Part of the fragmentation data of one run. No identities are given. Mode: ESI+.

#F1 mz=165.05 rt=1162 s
142.0356:100 119.0196:42 160.0463:14 62.9828:8 137.0301:6 124.0245:4 122.1052:4

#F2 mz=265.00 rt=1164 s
241.9882:100 223.9776:44 256.0041:31

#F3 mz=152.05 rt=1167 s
152.0478:100 59.0741:19 58.0663:14 110.9826:1 90.0637:1

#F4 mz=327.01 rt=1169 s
98.9850:100 174.9929:51 251.0010:20 270.0026:2 185.7948:2

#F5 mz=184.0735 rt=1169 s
184.0741:100 86.0973:25 125.0004:13 60.0819:5 98.9852:1

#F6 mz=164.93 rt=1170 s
164.9308:100 142.0354:95 119.0198:40 62.9828:20 160.0458:18 137.0302:6 102.0555:5 161.0465:5

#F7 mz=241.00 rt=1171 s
213.9931:100 223.9777:68 232.0040:68 77.9846:7 52.0511:6 55.0364:6

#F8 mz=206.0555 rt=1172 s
149.0239:100 146.9823:58 116.0535:39 206.0539:27 150.0271:14 57.0709:13 142.0358:12 88.0225:4 86.0976:3 136.8652:3

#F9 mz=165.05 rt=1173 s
142.0356:100 119.0197:32 160.0463:20 62.9828:8 124.0253:7 143.0369:6 102.0560:4 54.0204:3

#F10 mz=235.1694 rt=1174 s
235.1700:100 128.9537:11 179.1070:10 144.9936:4 57.0710:3 128.8295:3 106.9085:3 157.1198:2 83.8952:2 112.0741:2 70.0124:2

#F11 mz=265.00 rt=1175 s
241.9884:100 223.9777:40 256.0041:30 196.9654:3 214.9780:2

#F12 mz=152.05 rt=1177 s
152.0478:100 59.0740:19 58.0663:13 89.0603:1 107.1339:1 101.0031:1

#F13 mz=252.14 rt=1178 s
98.9851:100 104.1078:50 241.9875:31 223.9770:9 59.0503:6 174.9934:5 69.0346:5 132.1022:4 244.9575:4 212.8782:4 115.9617:4 241.9660:4

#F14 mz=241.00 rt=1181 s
213.9941:100 232.0037:77 223.9769:60 138.0345:8 166.1303:8

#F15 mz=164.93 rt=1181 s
142.0355:100 164.9310:95 119.0193:27 160.0463:16 62.9829:15 137.0300:5 124.0250:4 137.0955:3 161.0458:3 102.0557:3 130.9580:3

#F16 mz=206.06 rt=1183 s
149.0239:100 146.9823:51 116.0536:33 150.0272:17 57.0710:11 142.0355:10 86.0974:5 88.0228:4 117.9855:2 196.1964:2 70.0679:2

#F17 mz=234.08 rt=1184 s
234.0770:100 144.9937:72 128.9538:28 112.0739:11 88.0227:8 212.8894:6 193.1318:6 136.0736:5 55.9829:5 61.0249:5

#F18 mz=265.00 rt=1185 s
241.9884:100 223.9778:37 256.0043:33 196.9667:2

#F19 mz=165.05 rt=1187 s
142.0355:100 119.0197:32 160.0460:20 62.9829:8 137.0303:8 102.0557:4

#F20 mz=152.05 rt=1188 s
152.0478:100 59.0740:16 58.0662:14 89.0604:2 134.0609:1 83.0216:1 130.9484:1

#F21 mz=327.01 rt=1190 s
98.9850:100 174.9929:47 251.0008:16 206.0573:2 199.0254:2 299.9789:2

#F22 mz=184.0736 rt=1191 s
184.0742:100 86.0974:22 125.0006:12 60.0819:5 104.1074:1 98.9852:1

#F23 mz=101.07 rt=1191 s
59.0615:100 83.0864:26 55.0555:19 74.0976:9 74.0611:4 60.0456:4 56.0507:3 84.0900:3 84.0452:3 72.0817:3 101.0723:2 58.0663:2

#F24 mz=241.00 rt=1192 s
213.9933:100 232.0041:72 223.9780:65 236.8742:8 193.8307:7 118.9595:7

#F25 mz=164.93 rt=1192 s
142.0356:100 164.9309:87 119.0197:28 62.9829:16 160.0462:14 137.0298:13 102.0561:4 160.0302:3 88.9577:3

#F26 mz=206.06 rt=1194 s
149.0239:100 146.9824:56 116.0536:32 150.0276:19 142.0356:14 57.0710:10 86.0974:4

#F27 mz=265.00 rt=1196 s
241.9884:100 223.9777:45 256.0043:31

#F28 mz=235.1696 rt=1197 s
235.1701:100 128.9543:12 57.0711:5 144.9940:4 171.8371:3 212.8927:2 150.8345:2 63.9797:2 62.9770:2

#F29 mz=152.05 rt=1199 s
152.0479:100 59.0741:20 58.0662:14 134.0599:1 89.0607:1 56.0179:1 57.0865:1

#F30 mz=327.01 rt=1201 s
98.9851:100 174.9931:54 251.0011:21 213.9917:3 327.0126:2 321.2650:2 100.9682:2 112.0606:2 149.0824:2

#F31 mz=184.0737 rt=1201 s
184.0741:100 86.0974:26 125.0005:13 60.0819:6

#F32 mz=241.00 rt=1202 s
213.9936:100 232.0040:69 223.9782:60 200.8675:9 90.8880:8 141.1291:8 72.0653:7 69.9397:7 73.0987:7

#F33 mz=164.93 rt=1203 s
164.9310:100 142.0356:98 119.0195:27 62.9828:16 124.0251:12 137.0298:12 160.0462:8 102.0559:4 143.0372:4 101.0095:4 52.9056:3 59.9787:3

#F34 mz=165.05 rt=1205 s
142.0355:100 119.0198:37 160.0465:22 62.9829:8 137.0305:7 124.0248:6 143.0370:5 120.0212:4

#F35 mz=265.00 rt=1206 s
241.9884:100 223.9778:39 256.0043:29

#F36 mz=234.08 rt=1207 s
234.0769:100 144.9935:88 112.0740:28 128.9542:28 125.8466:7 124.0625:7 174.8020:7 91.9090:6 52.9094:5

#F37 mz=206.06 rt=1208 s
149.0240:100 146.9825:52 116.0536:42 150.0275:20 142.0359:13 57.0711:5 86.0973:5 188.0923:4 88.0219:3 58.0744:3 171.2218:2 100.9731:2

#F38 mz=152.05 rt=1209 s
152.0479:100 59.0741:19 58.0663:15 135.1300:1 54.0833:1

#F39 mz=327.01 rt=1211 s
98.9850:100 174.9930:53 251.0015:19 88.0766:3 77.0359:3

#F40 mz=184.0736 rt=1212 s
184.0740:100 86.0973:26 125.0005:13 60.0819:5

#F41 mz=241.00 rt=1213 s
213.9935:100 232.0036:77 223.9779:45 212.8934:8 228.2846:7 60.0459:6 51.0428:5

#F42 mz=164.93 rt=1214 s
164.9309:100 142.0354:97 119.0196:28 62.9828:17 160.0458:14 137.0303:8 124.0251:7 143.0365:4

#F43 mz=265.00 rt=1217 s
241.9883:100 223.9774:46 256.0038:32

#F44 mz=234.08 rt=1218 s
234.0772:100 144.9935:67 128.9543:32 112.0742:12

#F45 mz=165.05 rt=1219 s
142.0355:100 119.0196:32 160.0462:16 62.9827:8 137.0298:7 124.0255:5 160.1268:4 102.0559:4 135.0405:4

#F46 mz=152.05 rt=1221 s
152.0478:100 59.0740:15 58.0662:13 107.0866:1 89.0606:1

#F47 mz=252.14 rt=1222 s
98.9850:100 104.1079:46 241.9881:32 223.9764:8 69.0346:5 132.1023:5 174.9928:5 59.0503:4 139.9839:4 120.8483:3 141.1117:3 78.0419:3

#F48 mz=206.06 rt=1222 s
149.0239:100 146.9822:46 116.0537:36 150.0274:18 57.0710:14 142.0355:13 160.0734:3 86.0975:3 151.9865:2

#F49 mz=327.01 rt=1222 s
98.9850:100 174.9926:54 251.0007:20 327.0078:3 300.6949:3 265.0445:2 315.8770:2 179.0100:2

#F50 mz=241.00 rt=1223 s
213.9935:100 232.0039:81 223.9776:67 158.1546:9 64.0857:7 50.9464:6

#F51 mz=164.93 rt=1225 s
164.9310:100 142.0354:87 119.0197:26 160.0455:22 62.9829:19 137.0302:6 124.0251:4 80.9858:3 58.0667:3 50.9965:2

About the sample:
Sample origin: Microbacterium_sp
MS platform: Q Exactive
Preparation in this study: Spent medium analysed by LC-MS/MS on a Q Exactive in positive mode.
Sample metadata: method: Q Exactive, positive mode, LC-MS/MS; material: spent medium; strain: URHA0036; treatment: bacterial isolate incubation in plant exudates
Dataset: Avena isolates exudates uptake
Keywords: Avena, isolates, exudates, uptake
Accession: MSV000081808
